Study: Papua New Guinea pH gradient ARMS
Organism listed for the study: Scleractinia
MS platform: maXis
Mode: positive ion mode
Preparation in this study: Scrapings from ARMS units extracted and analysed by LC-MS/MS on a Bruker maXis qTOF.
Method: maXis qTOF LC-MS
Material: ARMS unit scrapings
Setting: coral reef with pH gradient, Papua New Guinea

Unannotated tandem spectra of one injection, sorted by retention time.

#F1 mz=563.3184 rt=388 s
++++ (over 60%): 563.3181
++ (5 to 25%): 104.1082,161.0187,560.2920,226.9587,407.8373,408.1951,105.1019,357.1471,147.0232,147.0763,358.1504,138.0946,184.0765,259.0668,277.1731,299.2520,436.8930,521.2065,339.1776,381.1710,445.1472,504.3523,497.3685,318.3624,437.9669,146.9846,391.2733

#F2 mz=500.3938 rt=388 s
++++ (over 60%): 500.3935
++ (5 to 25%): 236.1518,498.3868,445.2747,377.1640,226.9437,313.2519,341.2148,313.2167,204.0388,269.1835,367.1768,151.1149,343.1476,305.1124,382.3298,119.0856,174.1503,333.1605,187.1461,268.9321,218.1370,104.1066,328.8987,347.2519,183.1161,256.1099,461.2889

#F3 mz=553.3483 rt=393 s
++++ (over 60%): 553.3502
+++ (25 to 60%): 551.4164,550.4150
++ (5 to 25%): 201.9575,118.0389,390.2543,237.1486,280.1231,121.0657,304.9664,534.3784,223.0867,507.4901,354.8924,551.8352,220.0916,325.1988,400.2207,476.9527,381.1904,494.2708,497.2822,197.0775,537.4099,162.1092,490.2968,453.0380,493.3244

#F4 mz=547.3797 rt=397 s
++++ (over 60%): 547.3812
++ (5 to 25%): 517.2721,151.0365,481.3437,284.9938,326.2187,185.0844,415.1684,475.2242,303.1859,471.3319,363.9055,375.9820,518.2737,198.9762,507.7634,544.2687,189.0859,343.2180,457.1923
+ (up to 5%): 488.2892,447.2640,487.2870,519.2906,200.9546,236.1484,308.9027,493.2330

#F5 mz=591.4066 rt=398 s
++++ (over 60%): 591.4091
++ (5 to 25%): 433.3433,545.2302,249.1585,451.2097,320.9347,236.9267,271.1296,391.1944,266.1030,255.2007,273.0677,315.1849,505.2820,316.1290,227.0425,352.1755,199.1110,415.2576,507.3285,553.3835,402.2816,453.8134,220.9337,297.6943,515.3118,452.8896,522.1334

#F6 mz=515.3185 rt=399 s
++++ (over 60%): 515.3198
++ (5 to 25%): 454.3026,459.2785,365.2090,328.3322,354.2178,352.0860,104.1127,381.2059,193.1108,259.0796,358.1805,323.2207,357.1718,404.8044,128.0615,182.9249,421.2081,453.3024,126.9760,423.2778,121.1029,423.2160,255.1322,438.1834,460.2721
+ (up to 5%): 345.7626,470.1534

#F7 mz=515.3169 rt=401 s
++++ (over 60%): 515.3227
++ (5 to 25%): 156.9630,485.2081,453.2988,485.3213,350.2290,281.9382,345.1894,431.2499,366.2292,210.9966,253.1082,315.1393,401.1784,249.1534,315.1640,377.0636,425.3109,512.8170,312.2630,357.1907,498.3754,144.0988,181.0215,212.9916,327.2226,173.0778,365.1986

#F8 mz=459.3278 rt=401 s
++++ (over 60%): 459.3313
++ (5 to 25%): 151.9920,164.1195,144.0725,198.0174,400.3284,144.0988,269.1868,329.2165,345.2024,357.1682,129.0544,157.0409,402.2141
+ (up to 5%): 248.2557,454.2039,195.1212,376.1774,234.0288,285.0377,149.1301,224.9753,233.1345,264.1689,359.1455,413.1639,277.1566,164.9210

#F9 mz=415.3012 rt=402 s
++++ (over 60%): 415.3036
++ (5 to 25%): 150.1257,264.0782,217.0347,266.1651,93.8927,153.0537,257.2505,139.0762,156.0919,144.0963,395.3386,255.0718,245.0083,159.1127,173.1327,172.0294,372.1600,126.0650,135.0826,184.0679,353.1736,151.0806,205.0492,244.1835,386.8649,225.1245,287.1145

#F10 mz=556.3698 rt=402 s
++++ (over 60%): 556.3727
++ (5 to 25%): 554.3439,325.1306,280.2152,148.0723,198.9679,438.2001,162.0988,474.2271
+ (up to 5%): 279.1181,510.2601,291.1351,300.1098,300.9067,499.2800,458.3229,235.1382,535.2943,137.0931,177.0803,210.9849,457.2967,175.1180,274.1958,411.2687,262.1703,309.2842,325.1055

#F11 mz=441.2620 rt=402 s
++++ (over 60%): 441.2612
+++ (25 to 60%): 129.0652,133.0663
++ (5 to 25%): 315.2557,371.1548,357.1830,373.2272,97.1034,107.0508,161.1375,122.1102,161.0919,372.1623,375.2455,437.2132,149.1338,412.2379,203.1726,137.0597,241.1546,371.2161,301.0587,307.0936,365.3178,355.1511,165.0820,272.1761,313.1115

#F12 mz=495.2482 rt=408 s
++++ (over 60%): 495.2516,134.9824
+++ (25 to 60%): 209.0188,401.2710,477.2484,262.0608,119.0943,129.0544,175.1128,327.2333,362.2801,223.1254
++ (5 to 25%): 361.2702,157.1107,173.1301,271.1724,92.9233,493.2892,95.8991,158.9621,323.1564,408.2071,184.0685,104.1086,326.2189,97.0622,161.0945,134.0899

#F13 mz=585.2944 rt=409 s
++++ (over 60%): 315.1334
++ (5 to 25%): 316.1371,313.1147,314.1174,317.1494,293.1407,331.1240
+ (up to 5%): 310.1123,133.0847,208.0996,311.1083,330.1343,553.2248,443.2556,324.9908,394.2433,312.1469,223.1492,323.1544,433.1738,263.1155,319.2057,417.1337,309.1863,358.2108,229.0383,230.0816,275.0732

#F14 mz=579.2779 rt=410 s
++++ (over 60%): 309.1165
+++ (25 to 60%): 327.1277,310.1184
++ (5 to 25%): 301.1360,509.2628,183.1177,311.1266,483.3415,401.2686,151.0782,577.2357,226.9587,142.9353,533.2001,131.0857,297.0356,292.1237,457.0926,542.4274,313.1176,335.3072,140.9436,157.1058,264.1042,314.1155,381.1050,445.0885,333.2042

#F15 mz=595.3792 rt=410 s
++++ (over 60%): 595.3812,465.3103
++ (5 to 25%): 315.1235,467.3224,203.0904,592.3569,293.1444,327.1938,467.3786,364.1678,104.1066,536.3264,324.9118,149.1009,200.9576,230.0846,241.0187,257.0687,443.3352,576.2321,593.3705,133.0710,227.0547,297.1968,323.2530,445.0969,446.0463,517.3472

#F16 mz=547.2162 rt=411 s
++++ (over 60%): 547.2202
+++ (25 to 60%): 487.2823
++ (5 to 25%): 359.1835,205.1254,545.3149,443.2533,167.0002,435.2639,325.0931,196.1260,107.9714,236.1648,486.3126,271.1626,540.2835,211.0110,444.1192,377.2375,447.2914,485.3036,206.1221,195.1406,237.1414,431.0804,461.2691,505.2914,171.0728,509.2760

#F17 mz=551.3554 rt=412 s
++++ (over 60%): 551.3537
++ (5 to 25%): 184.0673,485.2691,519.2839,197.0718,121.1094,531.2681,506.2533,511.2932,372.1367,547.2580,193.0831,177.0458,185.0906,521.1698,521.2526,367.1587,449.0690,529.2479,141.1657,368.1817,469.8296,315.1355,549.4299,113.0573,247.0403,327.1647,504.2655

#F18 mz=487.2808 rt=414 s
++++ (over 60%): 487.2820
+++ (25 to 60%): 485.2638
++ (5 to 25%): 204.0557,98.9832,485.3427,359.1942,421.0609,428.1184,236.1462,135.1150,307.1528,169.0354,485.2011,107.9755,318.2699,447.2929,231.2118,234.0529,235.0984,413.8111,99.0782,175.0205,177.1570,210.1040,313.2218,362.3051,443.2935,119.0920

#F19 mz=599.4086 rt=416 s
++++ (over 60%): 109.1016
+++ (25 to 60%): 119.0851,157.0983,147.0813,347.2435
++ (5 to 25%): 170.1020,251.1404,290.1949,167.1104,197.1322,149.1293,213.1237,233.1478,107.0849,179.1078,135.0835,241.2103,597.3940,247.1438,153.1277,283.2094,159.0793,311.1954,429.2819,204.0047,255.9499,262.1725,300.1444

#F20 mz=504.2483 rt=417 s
++++ (over 60%): 504.2490
++ (5 to 25%): 446.2283,444.2329,433.2667,145.1015,383.1943,399.2540,189.1299,353.3084,501.2688,396.2692,489.2972,315.2064,447.2241,463.2807,161.0895,191.1386,194.9977,309.1129,185.0982,249.0623,317.2662,487.3270,481.1040,234.9278,176.9850,304.9944,327.1363

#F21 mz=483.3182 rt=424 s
++++ (over 60%): 483.3188
++ (5 to 25%): 465.3075,152.0324,251.0569,369.2668,355.1623,260.1596,345.1891,361.7069,481.3700,251.2245,260.1313,447.3037,409.2933,321.0739,448.3210,231.0061,400.1290,447.2743,481.3177,184.0787,187.1479,465.3841,466.3023,474.8166,107.0531,328.8697,333.2948

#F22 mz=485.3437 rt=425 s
++++ (over 60%): 485.3447,483.3205
++ (5 to 25%): 465.3098,152.0286,137.0978,262.1091,445.2732,233.0585,355.2253,90.9788,165.1664,174.1397,354.2829,319.1618,220.9339,143.0852,149.0013,147.1269,183.0595,408.3478,140.1438,158.9596,221.0433,466.3391,311.1806,247.0530,133.1008,188.0775

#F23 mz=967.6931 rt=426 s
++++ (over 60%): 495.3433
+++ (25 to 60%): 496.3481
++ (5 to 25%): 497.3433,226.9537,639.4058,362.9268,456.2291,505.3583,870.7253,301.9779,495.5016,767.7379,856.2808,959.7573,261.9062,355.2252,557.8732,907.5033,594.3297,879.2377,353.9182,699.1351,922.0037,537.2346,411.2364,599.3668,357.1191,686.5004

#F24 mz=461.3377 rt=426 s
++++ (over 60%): 397.3241,337.2877
+++ (25 to 60%): 112.0397,309.2880,133.0640,215.1016,107.0491,243.1060,219.1089,443.3292,153.0596,239.1055,253.1239,227.1386,247.1046,257.1234,129.0672,134.0706,307.1717,424.2812
++ (5 to 25%): 399.3314,216.1296,199.0970,291.2806,321.6555,91.0489,159.0800,265.1195

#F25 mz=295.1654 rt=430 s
++++ (over 60%): 142.0863
++ (5 to 25%): 205.1573,153.0894,143.0898,186.0930,163.0757,105.0712,262.2572,237.0983,122.0004,137.1327,251.0636,139.1090,117.0738,119.0833,145.1021,109.0680,229.0742,109.1054,125.0636,158.9258,163.1418,199.1446,139.0715,268.1231,111.0766,164.1525,133.0984

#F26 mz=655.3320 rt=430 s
++++ (over 60%): 655.3356
+++ (25 to 60%): 318.2389,357.2464,361.2449
++ (5 to 25%): 319.2395,514.9504,294.1782,187.1560,133.0869,318.2982,164.9260,385.1708,501.1613,371.2427,476.8525,635.3964,213.1235,289.1446,555.2670,46.9662,317.1472,613.2539,366.9413,653.0553,319.1706,461.1304,182.0940,605.2518

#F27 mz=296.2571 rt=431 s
++++ (over 60%): 142.0859
+++ (25 to 60%): 143.0890
++ (5 to 25%): 139.0785,268.2613,121.1039,111.0421,171.1273,96.9308,125.0592,97.0657,109.1013,186.9192,103.0574,107.0840,146.0498,122.0684,163.0503,184.1623,109.0662,205.1602,159.0498,219.0753,250.9312,158.9695,167.0541,99.9915,111.0797,135.0779

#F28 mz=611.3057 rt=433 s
++++ (over 60%): 318.2403
+++ (25 to 60%): 611.3089
++ (5 to 25%): 319.2456,317.2076,441.0875,345.1484,374.2513,414.1228,453.1225,191.0146,563.3152,317.2765,467.3567,269.1213,315.1566,509.3926,395.8569,142.9375,290.1675,320.1651,497.1641,595.5041,345.2519,305.1470,316.1396,408.4320,259.1211,319.1611

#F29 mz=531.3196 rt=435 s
++++ (over 60%): 495.3439
++ (5 to 25%): 531.3139,496.3504,287.1649,381.1474
+ (up to 5%): 333.2402,353.3043,195.0042,213.1700,173.0907,486.9750,497.3499,158.9645,200.1316,189.0229,425.3105,436.2273,115.0718,135.1126,242.9192,283.0752,289.9810,315.1460,324.9008,390.0890,485.3646,383.1666,512.3974

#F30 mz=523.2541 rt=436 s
++++ (over 60%): 523.2517
++ (5 to 25%): 319.1715,270.0953,272.9134,503.3691,129.0723,177.9870,393.1570,453.2708,137.1274,256.9057,454.9332,95.0843,341.3102,206.1219,224.9363,389.8375,433.9980,185.0787,307.1457,337.1315,521.3091,148.0213,387.1661,520.2660,336.9561,433.9524
+ (up to 5%): 149.0011

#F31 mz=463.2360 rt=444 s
++++ (over 60%): 343.1950
+++ (25 to 60%): 344.1977
++ (5 to 25%): 361.2064,109.0327,417.2554,306.8529,320.1865,425.1628,453.8558,254.1508,327.2764,362.2144,271.2640,387.2445,107.0490,313.2799,461.2801,426.1359,310.2578,363.2196,223.0420,395.1564,343.3096,420.3140,399.2139,269.1050,343.0479,347.1924

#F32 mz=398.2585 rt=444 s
++++ (over 60%): 209.1195
+++ (25 to 60%): 362.2201,172.1024,107.0902,228.0723,315.1499,351.2014,105.0386,203.1782,287.1248,361.2377,191.1137,147.0303,206.1220,147.1196,265.1951,183.1806,177.1226,199.1166,259.9451,375.2106,269.2193,301.1449,323.2313,361.2022,131.0014,331.2415,357.2318

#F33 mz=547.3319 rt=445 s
++++ (over 60%): 269.0341
+++ (25 to 60%): 111.0453,251.0252
++ (5 to 25%): 195.0004,203.0136,545.3831,111.0766,135.0826,233.0158,262.9215,266.1519,313.1143,216.9436,343.2321,122.0661,244.9209,449.7903,201.9630,268.7260,343.1989,345.1853,528.8213,368.1317,409.8893,412.8278,226.9585,288.0795,317.2233

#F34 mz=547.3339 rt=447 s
++++ (over 60%): 269.0345,111.0442
+++ (25 to 60%): 251.0233
++ (5 to 25%): 195.0006,270.0352,195.0049,482.3047,487.2738,153.0512,321.1818,107.9714,321.6910,330.9083,288.9240,503.1281,218.9945,210.9241,262.9184,268.8537,281.1165,395.9757,321.2093,539.8576,136.9952,393.2439,345.1867,459.3842,545.3610

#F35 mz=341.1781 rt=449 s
++++ (over 60%): 341.1770
+++ (25 to 60%): 147.0432
++ (5 to 25%): 211.0687,165.0203,223.0671,193.0516,225.1603,179.0759,97.9669,111.9821,263.0992,200.0867,95.0862,147.9957,184.0416,211.0976,155.0370,171.1196,107.0127,185.0168,218.0620,109.1034,244.0622,145.0966,185.0400,223.0926,107.0926,205.0583

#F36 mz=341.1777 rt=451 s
++++ (over 60%): 341.1794
++ (5 to 25%): 110.9764,181.0561,111.9845,165.0177,129.9950,242.0793,131.0150,259.1402,229.0735,119.0881,177.0616,179.0315,212.0730,121.1012,221.0579,165.0716,133.0336,145.0509,252.0807,159.0498,163.0350,173.0776,232.0749,129.0384,133.1007,215.0599,285.1146

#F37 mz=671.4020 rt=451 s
++++ (over 60%): 347.1930
+++ (25 to 60%): 337.2810,355.2252
++ (5 to 25%): 335.2267,383.1899,360.2623,342.2115,359.2356,150.1231,519.1589,173.0959,265.2436,343.1656,348.0160,251.0351,341.2145,669.4250,314.1716,329.1800,451.2349,482.8685,117.0722,357.2542,301.1620,348.2025,383.2366,262.9181,307.2538

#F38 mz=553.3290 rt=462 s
++++ (over 60%): 553.3279
++ (5 to 25%): 158.9643,475.2418,196.1117,139.0807,439.3124,98.1061,398.9669,295.1823,464.2550,348.2162,511.3748,421.2197,448.0105,485.2977,549.2520,142.9398,255.0237,257.1703,491.3056,440.8989,443.2108,529.2863,194.9290,264.1198,151.0779,226.9493,416.2716

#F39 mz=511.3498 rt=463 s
++++ (over 60%): 511.3540
++ (5 to 25%): 493.3396,152.0313,382.3102,147.0787,494.3452,227.1029
+ (up to 5%): 203.1073,135.1139,213.1643,119.0866,158.0700,242.1217,509.3928,132.0444,226.0981,297.0869,224.1153,357.2357,197.1334,120.0888,427.3530,170.9608,190.1685,288.1912,432.7926,185.1360,475.3155

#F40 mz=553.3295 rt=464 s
++++ (over 60%): 299.1933
+++ (25 to 60%): 300.1965
++ (5 to 25%): 251.1741,299.2399,502.3518,334.9464,421.2196,521.2836,485.3824,165.1024,545.2862,158.9621,551.3304,155.0694,193.0389,395.1747,226.9407,311.1946,333.1750,189.1078,345.2447,417.2108,246.8997,332.2384,486.2992,432.1842,157.0783,315.1820

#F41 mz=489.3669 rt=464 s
++++ (over 60%): 337.3201,425.3536
+++ (25 to 60%): 107.0490,426.3549,129.0657,365.3211,360.3252,174.0890
++ (5 to 25%): 254.2838,247.1030,338.3228,147.0811,471.3803,319.3106,471.3475,289.2496,372.3289,343.2899,136.1185,426.3193,130.0692,255.2855,369.2172,429.1692,219.1122,377.2219,113.0400,192.0944

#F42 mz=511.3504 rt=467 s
++++ (over 60%): 511.3525
++ (5 to 25%): 373.2082,374.2094,493.3385
+ (up to 5%): 119.0864,189.1617,494.3275,164.9824,269.0759,234.1354,193.1690,135.1206,152.0319,376.2178,253.1653,470.2917,169.1005,433.1822,135.0791,362.2146,185.1325,331.2635,509.3499,165.0923,220.9399,280.2066,147.0757,221.9439

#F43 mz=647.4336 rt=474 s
++++ (over 60%): 343.1940
+++ (25 to 60%): 361.2049,344.1991
++ (5 to 25%): 345.2344,362.2133,499.2613,327.2169
+ (up to 5%): 409.0639,328.2493,521.2462,249.1312,314.7153,177.1703,268.2960,380.2971,349.2064,357.2131,347.1999,562.4089,190.1245,335.1103,466.3163,449.2885,491.3637,511.3080,585.2433,612.4167,629.3890

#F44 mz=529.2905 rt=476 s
++++ (over 60%): 529.2932
++ (5 to 25%): 325.2087,469.2594,326.2123,259.1308,405.2170,275.1920,463.3257,337.6838,238.2552,429.1776,451.1846,259.9420,391.1513,527.3171
+ (up to 5%): 158.9646,381.3031,334.8918,381.2643,470.2861,376.8394,400.3004,471.2717,515.2696,273.2180,343.1881,524.7473,459.0732

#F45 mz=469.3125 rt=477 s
++++ (over 60%): 469.3141
+ (up to 5%): 337.2025,437.2303,326.2371,333.2370,326.1898,158.9647,125.0950,242.1355,410.0430,164.1196,429.1615,261.1308,264.9556,327.1903,466.2437,467.3253,330.8400,283.1761,435.2351,449.3986,123.0887,441.2427,135.0827,325.2018,184.2085,203.0650,401.0775

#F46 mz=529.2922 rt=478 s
++++ (over 60%): 529.2919
+++ (25 to 60%): 325.2100
++ (5 to 25%): 495.2850,470.2789,345.2413,430.2670,511.2500,358.2222,373.3130,461.3619,395.4814,200.8420,471.2764,497.2313,158.9622,327.2211,175.9567,337.2014
+ (up to 5%): 249.1252,287.2024,326.2226,236.9240,131.0835,274.2026,357.1006,365.9361,384.2353,431.2170

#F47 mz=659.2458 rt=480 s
++++ (over 60%): 659.2456
++ (5 to 25%): 627.2222,341.2163,231.1363,111.0431,227.1027,411.2729,187.0146,345.2078,357.1944,329.1723,159.1252,197.1279,576.2559,420.9469,248.9492,584.2185,336.9250,441.7945,585.2580,641.2597,339.1884,485.1941,650.8403,313.2135,565.7225,639.2354,407.3471

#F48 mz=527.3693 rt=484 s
++++ (over 60%): 527.3731
++ (5 to 25%): 188.0259,363.1889,446.7784,304.9042,227.0909,235.1263,413.3220,351.1498,163.1090,349.2123,277.2198,299.1938,519.7995,525.3603,491.3511,325.2171
+ (up to 5%): 395.1412,472.2535,357.2060,302.9578,361.1286,379.1459

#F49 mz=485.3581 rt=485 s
++++ (over 60%): 485.3593
++ (5 to 25%): 220.9371,311.1424,422.2508,194.9296,437.2289,135.1175,461.2210,199.1506,206.1309,282.9083,305.2518,419.1811,161.0946,482.3580,133.0963,158.9596,232.9251,466.3169,287.1519,482.7689,483.3551,483.4163,229.0294,309.1236,404.8770,483.2874,479.2359

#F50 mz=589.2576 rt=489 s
++++ (over 60%): 587.2134,203.1411,214.0862,251.9503,306.1662,225.2019,203.1695,222.0443,215.0919,200.9606,396.9978,377.2253,304.9000,360.9500,250.0899,532.2590,586.3987,194.9430,247.0964,463.3251,507.3012
+++ (25 to 60%): 363.2335,455.2693,321.0164,336.1418,219.1682,290.1436,405.9138

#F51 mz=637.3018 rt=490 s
++++ (over 60%): 581.2459
+++ (25 to 60%): 582.2521,525.1828
++ (5 to 25%): 393.0837,635.2792,526.1874,337.0229,552.2715,583.2513,635.2507,561.2378,553.2830,295.1142,635.3785,175.1524,515.3123
+ (up to 5%): 421.2492,372.9092,282.0853,470.1140,333.2442,351.1831,351.2192,363.2418,393.1732,239.0454,387.2802,540.2605
